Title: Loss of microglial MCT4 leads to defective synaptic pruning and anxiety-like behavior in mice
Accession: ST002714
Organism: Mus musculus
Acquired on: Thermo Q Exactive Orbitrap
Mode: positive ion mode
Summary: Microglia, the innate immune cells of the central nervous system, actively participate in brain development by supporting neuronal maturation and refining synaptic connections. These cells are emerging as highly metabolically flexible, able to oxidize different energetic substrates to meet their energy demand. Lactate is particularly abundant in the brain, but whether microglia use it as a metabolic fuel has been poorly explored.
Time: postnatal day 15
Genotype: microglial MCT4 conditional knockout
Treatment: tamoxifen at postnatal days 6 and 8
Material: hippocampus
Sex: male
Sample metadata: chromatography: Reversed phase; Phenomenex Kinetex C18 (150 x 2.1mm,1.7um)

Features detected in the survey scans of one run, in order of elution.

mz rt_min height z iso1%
225.996 0.03 3.4e4 - -
111.537 0.04 3.9e4 - -
197.117 0.04 3.2e4 - -
206.939 0.05 3.3e4 - -
199.169 0.05 3.3e4 - -
109.515 0.05 3.3e4 - -
85.028 0.05 2.9e4 - -
142.086 0.05 2.8e4 - -
103.532 0.05 2.6e4 - -
141.979 0.05 2.4e4 - -
77.999 0.06 5.4e5 - -
141.964 0.06 3.9e4 - -
323.888 0.06 3.7e4 - -
145.990 0.06 3.2e4 - -
282.905 0.06 3.2e4 - -
104.532 0.06 2.9e4 - -
154.985 0.06 1.2e5 - -
212.000 0.06 4.7e4 - -
172.953 0.06 4.0e4 - -
93.024 0.06 3.6e4 - -
153.011 0.06 3.1e4 - -
187.960 0.06 2.7e4 - -
160.984 0.06 2.4e4 - -
88.953 0.07 3.1e4 - -
116.524 0.08 3.3e4 - -
382.837 0.08 3.0e4 - -
104.107 0.09 6.6e4 - -
118.984 0.09 2.7e4 - -
68.993 0.10 3.5e5 - -
110.016 0.10 1.6e5 - -
296.971 0.10 4.1e4 - -
225.132 0.10 3.3e4 - -
129.959 0.10 2.9e4 - -
128.971 0.10 2.3e4 - -
142.991 0.10 2.1e4 - -
126.028 0.10 2.9e4 - -
115.029 0.12 3.0e4 - -
141.953 0.12 5.6e4 - -
137.096 0.12 4.3e4 - -
113.970 0.12 3.8e4 - -
213.185 0.12 3.4e4 - -
132.066 0.12 3.3e4 - -
235.960 0.12 3.1e4 - -
103.956 0.13 2.9e4 - -
131.979 0.13 5.1e4 - -
157.029 0.13 4.3e4 - -
110.009 0.13 3.8e4 - -
215.016 0.13 3.3e4 - -
259.894 0.13 3.2e4 - -
212.001 0.13 3.1e4 - -
122.097 0.13 3.0e4 - -
78.500 0.13 2.9e4 - -
167.006 0.13 2.8e4 - -
97.040 0.13 2.7e4 - -
225.996 0.14 4.0e4 - -
226.016 0.14 3.7e4 - -
138.055 0.14 3.1e4 - -
123.049 0.14 1.4e5 - -
77.001 0.14 5.3e4 - -
111.081 0.14 3.6e4 - -
119.014 0.14 3.0e4 - -
150.014 0.14 2.8e4 - -
130.492 0.15 4.2e4 - -
170.961 0.15 3.7e4 - -
153.033 0.15 3.4e4 - -
91.528 0.15 3.3e4 - -
151.076 0.15 3.1e4 - -
130.050 0.15 3.0e4 - -
234.170 0.15 2.6e4 - -
98.060 0.15 2.5e4 - -
133.975 0.15 7.6e4 - -
115.029 0.15 4.0e4 - -
166.991 0.15 3.4e4 - -
142.991 0.15 3.3e4 - -
200.991 0.15 2.8e4 - -
282.905 0.15 2.8e4 - -
275.938 0.15 2.5e4 - -
110.016 0.16 1.8e5 - -
131.969 0.16 4.1e4 - -
69.070 0.16 3.4e4 - -
209.154 0.16 3.0e4 - -
113.970 0.18 2.9e4 - -
97.534 0.18 1.9e4 - -
68.993 0.19 3.0e5 - -
113.960 0.19 1.3e5 - -
183.986 0.19 1.0e5 - -
211.132 0.19 4.2e4 - -
141.964 0.19 3.9e4 - -
213.185 0.19 3.7e4 - -
208.944 0.19 3.5e4 - -
88.953 0.19 3.0e4 - -
80.016 0.19 2.9e4 - -
158.081 0.19 2.6e4 - -
125.003 0.19 4.2e4 - -
89.002 0.19 3.4e4 - -
199.133 0.19 3.4e4 - -
210.933 0.19 2.8e4 - -
114.026 0.19 2.6e4 - -
144.066 0.19 2.6e4 - -
114.017 0.19 2.3e4 - -
250.147 0.19 2.2e4 - -
143.963 0.20 3.0e4 - -
100.513 0.20 2.7e4 - -
100.039 0.20 3.2e4 - -
167.982 0.20 3.0e4 - -
127.972 0.21 3.8e4 - -
195.122 0.21 3.6e4 - -
232.928 0.21 3.5e4 - -
93.024 0.21 3.4e4 - -
98.060 0.21 3.2e4 - -
68.993 0.22 3.7e5 - -
72.009 0.22 4.6e4 - -
170.958 0.22 3.4e4 - -
122.964 0.22 3.3e4 - -
185.154 0.22 3.2e4 - -
126.537 0.22 2.8e4 - -
382.837 0.22 2.6e4 - -
142.991 0.22 2.5e4 - -
129.066 0.22 2.2e4 - -
87.092 0.23 3.3e4 - -
115.050 0.23 2.9e4 - -
168.990 0.23 2.9e4 - -
128.046 0.23 2.8e4 - -
240.032 0.23 2.5e4 - -
169.998 0.23 4.3e4 - -
303.884 0.23 2.9e4 - -
92.024 0.23 2.9e4 - -
87.055 0.23 2.9e4 - -
169.009 0.23 2.9e4 - -
124.051 0.23 2.4e4 - -
151.076 0.24 2.9e4 - -
82.014 0.24 2.8e4 - -
106.029 0.24 5.0e4 - -
133.979 0.24 3.4e4 - -
249.970 0.24 3.3e4 - -
153.128 0.25 2.7e4 - -
124.039 0.26 4.6e4 - -
68.993 0.27 2.9e5 - -
110.016 0.27 1.9e5 - -
133.975 0.27 9.5e4 - -
154.981 0.27 6.2e4 - -
168.010 0.27 5.1e4 - -
164.067 0.27 4.8e4 - -
151.983 0.27 4.5e4 - -
235.960 0.27 4.4e4 - -
296.971 0.27 4.0e4 - -
98.071 0.27 3.4e4 - -
142.967 0.27 3.3e4 - -
257.968 0.27 3.2e4 - -
111.055 0.27 2.9e4 - -
269.248 0.27 2.4e4 - -
98.517 0.27 5.5e4 - -
155.001 0.27 5.4e4 - -
113.970 0.27 4.8e4 - -
196.039 0.27 4.5e4 - -
209.970 0.27 4.1e4 - -
195.099 0.27 4.0e4 - -
106.992 0.27 3.9e4 - -
133.927 0.27 3.0e4 - -
127.112 0.27 3.0e4 - -
112.019 0.28 5.0e5 - -
112.520 0.28 6.4e4 - -
275.960 0.28 4.4e4 - -
141.965 0.28 3.7e4 - -
226.016 0.28 3.1e4 - -
206.938 0.28 2.6e4 - -
68.993 0.28 3.2e5 - -
211.132 0.28 3.7e4 - -
199.133 0.28 2.9e4 - -
116.524 0.28 2.7e4 - -
123.049 0.29 1.3e5 - -
104.532 0.29 5.0e4 - -
129.959 0.29 3.4e4 - -
232.928 0.29 3.3e4 - -
115.017 0.29 2.9e4 - -
122.097 0.29 2.6e4 - -
111.023 0.29 7.8e4 - -
128.046 0.29 3.7e4 - -
98.961 0.29 3.5e4 - -
127.972 0.29 3.5e4 - -
135.117 0.29 3.3e4 - -
184.485 0.29 3.2e4 - -
225.131 0.29 2.8e4 - -
91.029 0.29 2.7e4 - -
154.985 0.30 1.6e5 - -
113.960 0.30 1.5e5 - -
140.992 0.30 4.5e4 - -
132.066 0.30 3.8e4 - -
136.076 0.30 3.6e4 - -
371.036 0.30 3.5e4 - -
339.860 0.30 3.2e4 - -
141.994 0.30 2.8e4 - -
131.011 0.30 2.8e4 - -
110.017 0.31 1.8e5 - -
113.960 0.31 1.4e5 - -
123.965 0.31 3.3e4 - -
129.053 0.31 3.1e4 - -
115.029 0.32 5.0e4 - -
111.537 0.32 3.7e4 - -
144.024 0.32 2.7e4 - -
